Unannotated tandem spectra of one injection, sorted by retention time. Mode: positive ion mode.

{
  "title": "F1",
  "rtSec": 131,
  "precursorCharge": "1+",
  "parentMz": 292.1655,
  "MZ": [292.1652,232.1442,274.1547,204.1493,246.1598,204.1132,84.0812,205.1206,250.1550,96.0810,233.1481,264.1707,109.0760,275.1581,205.1522,149.0708,247.1634,110.0602],
  "rel_int": [999,432,315,297,245,195,130,119,109,64,53,41,40,36,27,25,25,25]
}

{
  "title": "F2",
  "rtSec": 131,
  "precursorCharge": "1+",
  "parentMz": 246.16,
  "MZ": [246.1600,162.1024,202.1337,84.0812,99.0808,166.1338,163.1060,203.1370,126.1026,85.0651,109.0762,67.0549,194.1283],
  "rel_int": [999,751,535,76,75,58,52,51,40,38,26,24,23]
}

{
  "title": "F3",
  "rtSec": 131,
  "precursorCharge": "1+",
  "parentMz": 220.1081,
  "MZ": [220.1078,109.0762,112.0395,192.1128,84.0812,175.0865,189.0907,154.0609,110.0602,203.0812,137.0343,202.0966,63.9728,174.0673,67.0547,84.0448,201.0905,147.0914],
  "rel_int": [999,355,247,145,100,70,60,59,57,38,33,31,29,28,24,24,23,19]
}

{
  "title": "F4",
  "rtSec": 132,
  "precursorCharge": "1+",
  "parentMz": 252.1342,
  "MZ": [206.0923,220.1078,252.1337,222.1234,207.0959,190.0975,205.1210,84.0813,99.0808,126.1027,206.1274,85.0653,69.0340,91.0579],
  "rel_int": [999,203,194,139,91,66,57,56,48,46,40,36,36,32]
}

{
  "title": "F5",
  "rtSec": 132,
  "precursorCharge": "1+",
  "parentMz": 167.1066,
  "MZ": [107.0858,97.0651,139.1117,149.0961,93.0703,167.1066,121.1013,69.0705,79.0547,113.0600,71.0497,83.0496,81.0703,55.0185,95.0858,55.0549,123.0806,157.0107],
  "rel_int": [999,650,349,317,290,286,262,241,208,197,161,119,115,109,103,94,93,91]
}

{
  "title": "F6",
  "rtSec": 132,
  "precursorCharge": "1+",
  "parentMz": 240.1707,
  "MZ": [240.1702,208.1441,222.1597,142.0972,196.1444,182.1286,223.1656,180.1491,99.0807,209.1476,181.1213],
  "rel_int": [999,271,249,99,81,71,50,44,39,27,18]
}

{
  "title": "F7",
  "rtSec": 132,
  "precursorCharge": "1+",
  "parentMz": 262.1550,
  "MZ": [262.1546,220.1442,84.0811,204.1129,234.1597,244.1441,221.1476,216.1493,109.0762,110.0601,126.0913,126.1025,205.1194,108.0810,137.0709,164.0816,110.0967,190.0969],
  "rel_int": [999,669,126,120,116,116,79,50,49,41,34,32,29,28,26,24,23,23]
}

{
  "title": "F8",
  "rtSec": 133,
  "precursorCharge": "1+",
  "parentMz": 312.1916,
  "MZ": [84.0811,142.0973,312.1942,126.1024,94.0654,169.0971,141.0909,252.1702,229.1180,127.0753,85.0651,126.0918,220.1440,280.1646,109.0649,87.0445,85.0845,114.0913],
  "rel_int": [999,899,603,579,325,187,171,161,158,112,107,101,99,80,45,42,40,39]
}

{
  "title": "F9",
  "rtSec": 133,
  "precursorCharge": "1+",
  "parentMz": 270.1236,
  "MZ": [270.1235,204.0765,253.0968,237.1424,126.1025,238.1558,67.0546,254.0999,84.0811,227.1414,99.0808,205.0793,109.1014,204.1133,114.0913,203.0814,253.1322,85.0652],
  "rel_int": [999,167,110,26,25,22,18,17,17,15,14,14,10,9,9,8,7,7]
}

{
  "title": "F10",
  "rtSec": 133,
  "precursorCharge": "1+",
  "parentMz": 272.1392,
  "MZ": [272.1389,255.1125,240.0889,256.1159,206.0926,84.0811,189.0653,126.1025,241.0920,205.0801,254.1019,67.0547,226.1335],
  "rel_int": [999,211,67,27,26,16,14,12,9,8,7,7,7]
}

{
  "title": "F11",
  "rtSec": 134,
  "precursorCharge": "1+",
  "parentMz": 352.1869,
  "MZ": [334.1757,292.1651,352.1864,306.1807,335.1800,126.1026,84.0812,293.1683,192.1129,258.1596,264.1349,152.0816,204.1128,246.1599,206.1284],
  "rel_int": [999,539,467,193,143,119,82,73,68,65,40,39,37,37,37]
}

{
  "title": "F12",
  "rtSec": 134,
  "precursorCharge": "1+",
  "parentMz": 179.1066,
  "MZ": [179.1066,133.1012,107.0858,161.0960,93.0702,105.0701,121.0650,119.0857,134.1046,91.0546,135.1168,151.1117,134.9562,95.0494,162.0995,109.1013,59.0498,137.0594],
  "rel_int": [999,518,300,258,126,87,51,46,44,31,30,29,28,26,25,24,23,23]
}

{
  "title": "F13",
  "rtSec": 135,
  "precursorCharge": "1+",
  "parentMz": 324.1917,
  "MZ": [292.1653,246.1599,274.1548,293.1686,180.1130,84.0812,206.1286,324.1911,126.1026,247.1635,264.1703,275.1580,307.1805,204.1126,218.1652],
  "rel_int": [999,548,269,132,122,105,105,72,64,57,49,39,33,33,32]
}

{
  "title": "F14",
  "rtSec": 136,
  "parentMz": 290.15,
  "MZ": [220.1078,216.1493,244.1442,290.1500,192.1129,246.1599,232.1442,84.0811,221.1113,245.1473,217.1528,109.0763,64.0744,262.1545,126.1024],
  "rel_int": [999,504,493,270,182,139,137,99,94,54,49,41,40,34,33]
}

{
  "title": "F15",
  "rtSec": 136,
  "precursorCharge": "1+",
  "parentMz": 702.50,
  "MZ": [701.4927,702.4958],
  "rel_int": [999,964]
}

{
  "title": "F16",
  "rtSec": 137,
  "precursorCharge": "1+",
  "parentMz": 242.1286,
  "MZ": [242.1285,225.1020,197.1072,176.0816,200.0815,199.0867,226.1059,67.0546,161.0708,192.0766,198.1121,214.1335,213.1025,215.1177,177.0845],
  "rel_int": [999,115,75,71,26,20,15,13,12,11,11,8,8,5,5]
}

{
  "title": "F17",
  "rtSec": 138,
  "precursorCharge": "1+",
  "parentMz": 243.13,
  "MZ": [243.1318,225.1022,176.0817,197.1073,226.1057,200.0809,199.0865,198.1109,67.0547,177.0854,161.0708,192.0766,214.1338,213.1019,227.1062,201.0846,215.1176],
  "rel_int": [999,316,230,221,107,75,68,63,59,45,43,34,22,21,17,17,15]
}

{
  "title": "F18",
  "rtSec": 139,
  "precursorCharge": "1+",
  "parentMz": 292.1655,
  "MZ": [274.1548,292.1653,204.1130,246.1599,275.1578,205.1198],
  "rel_int": [999,454,198,166,145,40]
}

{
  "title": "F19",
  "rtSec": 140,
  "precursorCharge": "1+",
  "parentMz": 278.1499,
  "MZ": [278.1498,190.1338,260.1393,232.1443,191.1372,242.1287,217.1207,218.1287,214.1338,261.1420,189.1260,126.1025,149.0232],
  "rel_int": [999,458,273,49,48,42,38,36,35,30,28,22,17]
}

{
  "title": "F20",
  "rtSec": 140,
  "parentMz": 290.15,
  "MZ": [290.1500,178.0974,220.1080,262.1550,109.0762,179.1028,84.0812,246.1597,272.1398,204.1131,232.1080,244.1443,110.0600],
  "rel_int": [999,879,168,108,98,70,68,65,39,38,35,33,29]
}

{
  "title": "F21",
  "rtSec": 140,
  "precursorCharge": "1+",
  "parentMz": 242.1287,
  "MZ": [242.1286,225.1020,197.1071,176.0817,200.0817,199.0867,209.1480,67.0545,226.1050,161.0706,214.1331,198.1096,192.0774],
  "rel_int": [999,112,74,62,25,18,17,13,12,10,9,8,6]
}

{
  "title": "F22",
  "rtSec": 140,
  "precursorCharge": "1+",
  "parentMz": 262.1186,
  "MZ": [216.1130,262.1184,190.1338,234.1235,218.1286,217.1164,150.0660,174.1026,191.1373,196.0716,235.1264,84.0812,188.1179,219.1322,201.0874],
  "rel_int": [999,915,487,366,311,112,63,55,55,49,46,40,36,36,31]
}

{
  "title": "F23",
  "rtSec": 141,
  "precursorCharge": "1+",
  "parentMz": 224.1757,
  "MZ": [224.1756,206.1650,126.1026,180.1495,207.1684,84.0812,62.0191,85.0653,155.9746,177.9560,67.0548],
  "rel_int": [999,602,91,82,67,64,58,32,23,23,22]
}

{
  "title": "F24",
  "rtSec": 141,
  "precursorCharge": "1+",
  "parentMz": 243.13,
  "MZ": [243.1316,225.1019,176.0815,197.1069,226.1053,227.1191,67.0547,200.0805,198.1106,199.0862,178.0975,177.0850,192.0763,161.0707,214.1332,213.1020,229.1205,201.0846],
  "rel_int": [999,314,228,228,114,96,82,71,70,65,46,44,42,38,26,21,20,16]
}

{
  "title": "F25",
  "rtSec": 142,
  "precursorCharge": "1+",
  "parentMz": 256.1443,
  "MZ": [256.1441,197.1072,239.1176,190.0972,213.1022,175.0864,240.1209,198.1107,214.1337,67.0547,238.1332,84.0812,229.1329,227.1173],
  "rel_int": [999,126,97,59,20,15,15,13,13,11,8,7,7,6]
}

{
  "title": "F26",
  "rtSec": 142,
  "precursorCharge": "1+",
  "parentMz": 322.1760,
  "MZ": [322.1764,276.1704,84.0812,260.1753,244.1443,180.1131,290.1496,304.1653,126.1026,258.1596,272.1402,246.1601,220.1082,262.1546,178.0975,192.1134,277.1734,220.1278],
  "rel_int": [999,366,202,182,165,162,154,103,58,55,48,42,42,41,35,34,34,30]
}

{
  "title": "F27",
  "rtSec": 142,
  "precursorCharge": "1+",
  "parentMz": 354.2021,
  "MZ": [354.2024,336.1914,240.1338,84.0811,180.1126,206.1284,290.1499,166.0972,126.1026,322.1763,162.0910,204.1130,278.1501,318.1810,194.1290,114.0914,337.1978,308.1961],
  "rel_int": [999,254,157,102,96,94,85,71,65,62,58,55,46,38,37,37,31,30]
}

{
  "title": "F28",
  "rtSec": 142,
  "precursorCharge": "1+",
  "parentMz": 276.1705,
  "MZ": [276.1703,244.1441,192.1129,220.1078,248.1755,140.1068,84.0811,216.1492,261.1468,109.0762,110.0601,244.0601,230.1287,245.1476,126.1026,176.1432,124.1118,108.0811],
  "rel_int": [999,167,166,152,76,60,54,32,28,26,24,24,24,21,20,18,17,17]
}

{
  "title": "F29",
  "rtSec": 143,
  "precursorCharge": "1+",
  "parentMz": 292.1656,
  "MZ": [232.1443,292.1656,274.1549,205.1209,204.1495,204.1132,84.0812,206.1286,246.1601,233.1475,96.0811,246.1235,109.0763,275.1583,162.1277,149.0710,124.0759,110.0601],
  "rel_int": [999,409,378,202,202,143,142,115,112,109,93,74,63,49,46,46,45,43]
}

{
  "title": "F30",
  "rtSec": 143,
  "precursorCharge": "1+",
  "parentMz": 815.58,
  "MZ": [815.5807,814.5775],
  "rel_int": [999,975]
}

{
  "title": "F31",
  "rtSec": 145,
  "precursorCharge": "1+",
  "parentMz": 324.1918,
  "MZ": [292.1653,246.1600,152.0818,274.1548,84.0812,293.1686,324.1905,180.1134,126.1026,206.1291,306.1806,247.1641,264.1713,275.1579,204.1131],
  "rel_int": [999,437,303,268,235,131,130,106,93,92,52,50,41,35,31]
}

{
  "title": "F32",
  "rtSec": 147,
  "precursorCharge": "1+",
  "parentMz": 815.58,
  "MZ": [815.5793,760.7933,242.8101,126.1031],
  "rel_int": [999,8,7,6]
}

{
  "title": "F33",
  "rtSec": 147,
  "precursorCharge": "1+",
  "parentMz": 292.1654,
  "MZ": [204.1128,292.1651,274.1545,232.1441,246.1597,84.0812,205.1180,110.0600,246.1237,218.1289,109.0760,264.1702,204.1476,206.1281,96.0810,275.1570,233.1470,136.0614],
  "rel_int": [999,922,410,394,229,156,139,109,107,103,93,91,85,61,58,48,40,39]
}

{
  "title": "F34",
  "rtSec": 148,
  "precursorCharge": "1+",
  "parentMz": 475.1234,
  "MZ": [313.0700,283.0594,295.0596,337.0699,379.0804,314.0736,439.1015,343.0805,284.0644,323.0908,397.0913,351.0854,126.1025,311.0548,325.0701,361.0704,297.0748,271.0592],
  "rel_int": [999,655,327,227,205,150,124,116,115,111,110,90,73,73,70,64,61,59]
}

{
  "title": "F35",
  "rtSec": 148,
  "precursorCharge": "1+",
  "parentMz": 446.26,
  "MZ": [206.1284,207.1357,84.0811,317.1966,208.1418,192.1127,274.1907,318.1998,232.1441,126.1024,275.1942,193.1163,209.1469],
  "rel_int": [999,856,317,250,247,223,119,100,63,48,40,36,32]
}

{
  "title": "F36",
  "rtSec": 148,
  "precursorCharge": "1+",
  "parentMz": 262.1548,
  "MZ": [220.1441,262.1547,204.1129,221.1475,84.0812,244.1442,234.1595,109.0762,216.1490,110.0602,137.0708,111.0805,110.0967,126.1024,108.0810,205.1201,192.1502,126.0912],
  "rel_int": [999,927,126,121,96,88,65,62,56,49,47,41,38,37,37,36,35,34]
}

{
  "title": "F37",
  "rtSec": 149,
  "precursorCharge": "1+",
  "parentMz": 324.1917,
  "MZ": [274.1545,306.1808,204.1129,246.1598,275.1577,126.1025,205.1200,143.1064,307.1835],
  "rel_int": [999,222,170,143,132,47,39,36,32]
}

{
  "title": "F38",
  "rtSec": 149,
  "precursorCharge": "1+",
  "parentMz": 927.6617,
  "MZ": [927.6617],
  "rel_int": [999]
}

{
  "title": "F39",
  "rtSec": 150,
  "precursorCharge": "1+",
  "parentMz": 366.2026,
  "MZ": [334.1762,210.0873,274.1551,316.1656,335.1795,306.1813,256.1443,288.1707,366.2033,275.1592,83.0861,204.1131,246.1602,192.0773,84.0811,224.1032,348.1916,143.1070],
  "rel_int": [999,507,494,216,160,150,131,122,110,81,78,67,67,67,64,63,60,56]
}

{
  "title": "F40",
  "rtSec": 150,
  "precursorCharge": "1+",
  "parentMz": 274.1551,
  "MZ": [246.1601,274.1550,247.1634,218.1652,84.0812,110.0967,204.1131,256.1445],
  "rel_int": [999,698,123,97,63,39,32,32]
}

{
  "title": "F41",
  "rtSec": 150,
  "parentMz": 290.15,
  "MZ": [246.1597,244.1439,84.0798,247.1630,290.1500,220.1077,218.1650,110.0964,272.1390,109.0747],
  "rel_int": [999,131,113,112,88,86,54,40,31,31]
}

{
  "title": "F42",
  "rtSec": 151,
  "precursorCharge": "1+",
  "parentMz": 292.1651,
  "MZ": [292.1650,246.1597,274.1546,180.1129,206.1285,247.1629,264.1700,84.0811,63.9398,218.1651,204.1127,110.0601,275.1571,109.0760,110.0966,234.1230,138.0910],
  "rel_int": [999,503,230,102,95,88,71,58,45,42,41,28,27,26,22,17,17]
}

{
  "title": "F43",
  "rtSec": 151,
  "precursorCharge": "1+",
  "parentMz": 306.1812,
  "MZ": [306.1809,246.1599,274.1548,248.1028,84.0812,288.1702,204.1130,206.1285,247.1633,278.1862,218.1649,260.1757,126.1025,110.0600,275.1575,205.1206,170.1175,249.1059],
  "rel_int": [999,830,406,351,199,154,132,123,88,76,73,64,56,47,44,42,37,34]
}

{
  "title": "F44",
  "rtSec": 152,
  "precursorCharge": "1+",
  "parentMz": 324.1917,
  "MZ": [306.1807,274.1546,246.1599,307.1838,84.0811,204.1131,206.1285,126.1025,275.1578,278.1863,247.1639,292.1643,324.1903,114.0917,142.0974,218.1649,110.0600],
  "rel_int": [999,897,555,141,128,126,117,110,95,90,59,52,50,49,49,38,36]
}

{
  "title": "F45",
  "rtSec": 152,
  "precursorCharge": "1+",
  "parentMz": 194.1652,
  "MZ": [126.1025,194.1649,69.0704,84.0812,84.0560,127.1063],
  "rel_int": [999,424,211,72,60,44]
}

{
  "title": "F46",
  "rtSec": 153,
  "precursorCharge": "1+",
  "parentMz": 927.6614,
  "MZ": [927.6605,64.5413],
  "rel_int": [999,19]
}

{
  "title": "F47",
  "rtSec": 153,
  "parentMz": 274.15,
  "MZ": [246.1596,247.1629,84.0811,218.1647,204.1129,110.0965,256.1437,63.9520,67.0547],
  "rel_int": [999,114,98,95,46,46,41,40,31]
}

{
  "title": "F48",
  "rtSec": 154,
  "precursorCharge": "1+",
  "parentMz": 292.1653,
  "MZ": [292.1650,246.1599,274.1546,206.1284,180.1128,166.0974,222.1235,264.1709,84.0811,204.1128,247.1630,126.1026,232.1439,109.0761,275.1598,205.1206,110.0602,142.0972],
  "rel_int": [999,383,268,83,83,75,72,67,60,59,54,47,39,37,36,36,27,25]
}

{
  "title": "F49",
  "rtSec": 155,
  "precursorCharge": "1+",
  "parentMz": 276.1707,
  "MZ": [276.1703,220.1078,192.1129,126.1026,248.1756,84.0812,258.1600,111.0555,152.0812,247.1633,167.1174,231.1486,193.1160,109.0762,221.1112,206.1285,140.1067,204.1132],
  "rel_int": [999,132,117,94,82,59,32,21,19,19,13,12,12,11,11,9,8,8]
}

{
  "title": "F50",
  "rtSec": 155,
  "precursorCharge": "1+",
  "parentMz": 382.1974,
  "MZ": [276.1704,304.1653,364.1861,336.1913,262.1545,286.1545,152.0816,84.0812,126.1026,208.0715,114.0914,346.1758,277.1738,206.0927,180.0764,210.0871,305.1679,288.1699],
  "rel_int": [999,669,455,393,280,280,253,241,235,148,130,124,118,108,103,95,92,89]
}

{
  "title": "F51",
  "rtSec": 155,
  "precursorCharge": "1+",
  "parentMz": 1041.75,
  "MZ": [1041.7479,1040.7456],
  "rel_int": [999,814]
}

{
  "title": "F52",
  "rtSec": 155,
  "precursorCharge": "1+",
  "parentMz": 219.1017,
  "MZ": [189.0908,174.0674,219.1013,201.0908,159.0803,131.0855,157.0647,141.0698,169.0644,129.0699,190.0942,175.0748,186.0673,158.0725,191.1063,170.0723,202.0941],
  "rel_int": [999,430,399,360,261,244,172,154,130,124,117,110,109,65,59,53,50]
}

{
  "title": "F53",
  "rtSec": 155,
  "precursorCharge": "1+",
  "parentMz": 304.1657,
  "MZ": [260.1754,304.1652,248.1027,261.1785,247.1311,273.0383,290.0420],
  "rel_int": [999,836,218,122,60,36,31]
}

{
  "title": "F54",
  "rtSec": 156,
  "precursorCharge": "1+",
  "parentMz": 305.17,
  "MZ": [260.1753,261.1784,305.1683,248.1026,274.1545,246.1598,247.1311,205.1205,249.1059,204.1129,84.0811,192.1128,288.1699],
  "rel_int": [999,329,291,239,181,79,78,56,55,46,40,33,32]
}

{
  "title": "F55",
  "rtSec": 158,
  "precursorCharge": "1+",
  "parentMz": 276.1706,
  "MZ": [276.1701,126.1025,192.1128,232.1440,248.1755,84.0811,220.1076,152.0815,258.1599,167.1174,109.0762,193.1167,231.1484,247.1626,257.1064,140.1066,124.1119,164.1180],
  "rel_int": [999,164,153,100,96,63,51,35,35,25,18,15,15,14,12,11,11,10]
}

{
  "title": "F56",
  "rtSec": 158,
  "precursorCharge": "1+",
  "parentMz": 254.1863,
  "MZ": [222.1597,254.1859,113.0962,196.1442,85.0651,71.0496,223.1633,142.0975,72.0812,114.0994,84.0812,67.0548,81.0704,222.1238,99.0804,194.1287,126.1026],
  "rel_int": [999,999,987,292,286,169,121,94,71,59,52,42,38,37,36,34,31]
}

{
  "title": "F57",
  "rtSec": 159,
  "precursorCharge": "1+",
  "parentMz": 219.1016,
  "MZ": [189.0906,174.0672,219.1013,133.1010,201.0904,159.0801,131.0853,84.0811,141.0696,157.0645,129.0697,169.0641,186.0673,190.0940,64.0617,105.0699,81.0702,175.0742],
  "rel_int": [999,454,416,375,368,295,292,187,179,160,143,140,139,138,135,135,119,110]
}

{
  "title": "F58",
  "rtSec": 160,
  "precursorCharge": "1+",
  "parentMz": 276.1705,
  "MZ": [276.1701,232.1440,192.1127,233.1471,246.1596,126.1025,193.1163,248.1753,164.1179,220.1076,258.1596,84.0811,204.1491,261.1467,152.0814,259.1630,249.1786,111.0553],
  "rel_int": [999,354,337,87,79,75,67,60,59,52,50,45,21,18,18,18,17,17]
}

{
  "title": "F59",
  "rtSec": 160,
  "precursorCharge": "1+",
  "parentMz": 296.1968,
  "MZ": [126.1024,296.1971,84.0811,143.1064,83.0858,127.1061,264.1699],
  "rel_int": [999,330,247,130,95,57,56]
}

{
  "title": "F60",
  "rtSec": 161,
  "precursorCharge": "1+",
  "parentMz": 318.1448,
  "MZ": [276.1334,275.1258,260.1023,261.1099,318.1449,277.1367,258.1231,166.0972,272.1384,126.1006,274.1547],
  "rel_int": [999,622,201,198,148,108,84,66,53,39,30]
}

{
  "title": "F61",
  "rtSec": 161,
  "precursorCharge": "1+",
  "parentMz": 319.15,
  "MZ": [276.1333,275.1263,277.1370,261.1097,260.1028,258.1236,262.1134,319.1486,84.0801,126.1026,272.1393,259.1284],
  "rel_int": [999,547,317,222,214,91,54,50,43,43,36,30]
}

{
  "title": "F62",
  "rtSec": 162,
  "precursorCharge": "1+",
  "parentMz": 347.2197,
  "MZ": [303.2047,302.1975,220.1348,219.1240,84.0812,347.2191,304.2083,205.1084,246.1348,193.1447,221.1350,329.2081,288.1816],
  "rel_int": [999,970,590,480,456,246,143,141,92,66,52,45,30]
}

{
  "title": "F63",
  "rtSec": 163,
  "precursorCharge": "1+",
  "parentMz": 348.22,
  "MZ": [303.2041,302.1977,220.1317,84.0813,219.1242,304.2081,205.1084,220.1185,221.1384,246.1351,348.2244,193.1449,329.2086,85.0846,264.1458,248.1501],
  "rel_int": [999,802,614,487,477,287,150,135,119,91,81,73,44,37,31,31]
}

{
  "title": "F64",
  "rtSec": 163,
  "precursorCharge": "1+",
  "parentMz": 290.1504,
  "MZ": [272.1395,244.1446,232.1445,99.0809,216.1497,228.1497,192.1132,273.1425,258.1601,290.1500,254.1287,245.1478,230.1293,257.1161,84.0813,233.1478],
  "rel_int": [999,417,262,250,206,155,132,122,115,85,63,56,49,47,38,30]
}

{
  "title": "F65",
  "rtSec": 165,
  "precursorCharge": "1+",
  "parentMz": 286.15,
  "MZ": [286.1541,230.1644,258.1230,258.1591,230.1299,84.0810,231.1676,268.1443,126.1021,259.1270,220.1076,271.1309,244.1421,67.0546,109.0761],
  "rel_int": [999,334,127,64,58,36,36,24,20,17,16,15,13,12,11]
}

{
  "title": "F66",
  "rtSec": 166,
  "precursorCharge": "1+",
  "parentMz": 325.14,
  "MZ": [325.1366,307.1070,258.0867,308.1101,259.0898,281.0910,279.1121,291.1360,306.1586,309.1110,67.0546,243.0757,280.1149,264.0884,204.1129,282.0935,307.1636,223.0859],
  "rel_int": [999,627,335,282,112,89,80,73,66,50,49,47,42,41,38,35,33,32]
}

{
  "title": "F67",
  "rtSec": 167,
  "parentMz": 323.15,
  "MZ": [307.1070,258.0867,323.1461,279.1124,281.0910,306.1594,291.1364,243.0760,67.0547,264.0886,297.1220,223.0852,204.1129,309.1101,295.1068],
  "rel_int": [999,470,137,129,124,110,98,68,62,54,39,39,38,36,34]
}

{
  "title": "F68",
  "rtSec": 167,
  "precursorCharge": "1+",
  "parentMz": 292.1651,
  "MZ": [292.1654,190.1336,274.1548,246.1597,250.1802,84.0810,180.1131,191.1372,275.1577,131.0490,57.0340,126.1028,256.1459,274.1898,204.1134,232.1445,189.1260,218.1279],
  "rel_int": [999,562,289,141,74,66,66,46,44,43,42,40,35,32,31,30,25,25]
}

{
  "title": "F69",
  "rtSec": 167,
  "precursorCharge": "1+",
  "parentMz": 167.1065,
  "MZ": [107.0857,149.0959,121.1012,167.1064,93.0701,79.0546,69.0704,83.0495,139.1116,105.0701,95.0858,97.0651,157.0107,108.0889,123.0803,131.0854,55.0549,81.0703],
  "rel_int": [999,290,256,253,193,176,158,133,128,94,87,80,69,65,62,60,54,50]
}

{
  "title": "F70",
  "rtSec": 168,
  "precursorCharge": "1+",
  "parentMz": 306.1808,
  "MZ": [99.0807,246.1599,306.1820,205.1208,278.1860,274.1548,204.1130,247.1633,206.1277,218.1651,208.1075,248.1389,84.0811,100.0839,109.0763],
  "rel_int": [999,784,417,408,172,112,98,93,87,60,55,52,45,42,36]
}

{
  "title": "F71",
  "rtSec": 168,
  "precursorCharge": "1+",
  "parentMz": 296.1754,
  "MZ": [296.1749,162.1024,254.1649,126.1026,174.1023,212.1178,170.0963,278.1642,109.0651,238.1333,237.1383,84.0812,179.1069,188.1183,213.1255,255.1677,279.1458,67.0547],
  "rel_int": [999,248,211,91,78,73,64,52,46,43,42,40,30,27,27,26,25,21]
}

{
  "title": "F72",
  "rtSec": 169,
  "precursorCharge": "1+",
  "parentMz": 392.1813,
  "MZ": [274.1547,392.1810,258.1234,246.1597,149.0232,244.1440,275.1580,272.1389,364.1864,259.1290,204.1131,273.1459,84.0811,114.0914,126.1026,205.1206,57.0706,247.1630],
  "rel_int": [999,578,365,260,237,207,123,101,101,70,55,53,51,49,43,41,33,33]
}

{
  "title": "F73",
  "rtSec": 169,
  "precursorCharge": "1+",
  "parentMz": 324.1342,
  "MZ": [324.1337,166.0972,307.1072,258.0869,308.1107,64.0213,306.1573,167.1015,291.1365,158.0962,279.1111,281.0916,138.1021,204.1129,243.0764,264.0891,274.1548,259.0910],
  "rel_int": [999,348,254,140,48,43,37,37,36,36,33,30,26,22,20,19,18,13]
}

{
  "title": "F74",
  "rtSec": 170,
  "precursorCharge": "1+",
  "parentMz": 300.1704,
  "MZ": [282.1595,126.1025,218.1284,254.1646,190.1335,283.1626,244.1437,300.1704,267.1358,179.1051,85.0651,255.1677],
  "rel_int": [999,378,341,268,146,141,89,61,50,39,32,32]
}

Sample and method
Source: Euphorbiaceae
Instrument: Q-Exactive Plus
Study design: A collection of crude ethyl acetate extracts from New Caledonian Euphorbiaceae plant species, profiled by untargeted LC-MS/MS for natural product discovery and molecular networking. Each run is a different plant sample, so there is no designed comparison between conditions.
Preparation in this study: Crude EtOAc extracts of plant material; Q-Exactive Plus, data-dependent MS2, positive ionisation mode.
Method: Q-Exactive Plus, ddMS2, positive mode
Setting: New Caledonia
Material: plant crude extract
Extract: ethyl acetate
Study: New Caledonian Euphorbiaceae part1
Accession: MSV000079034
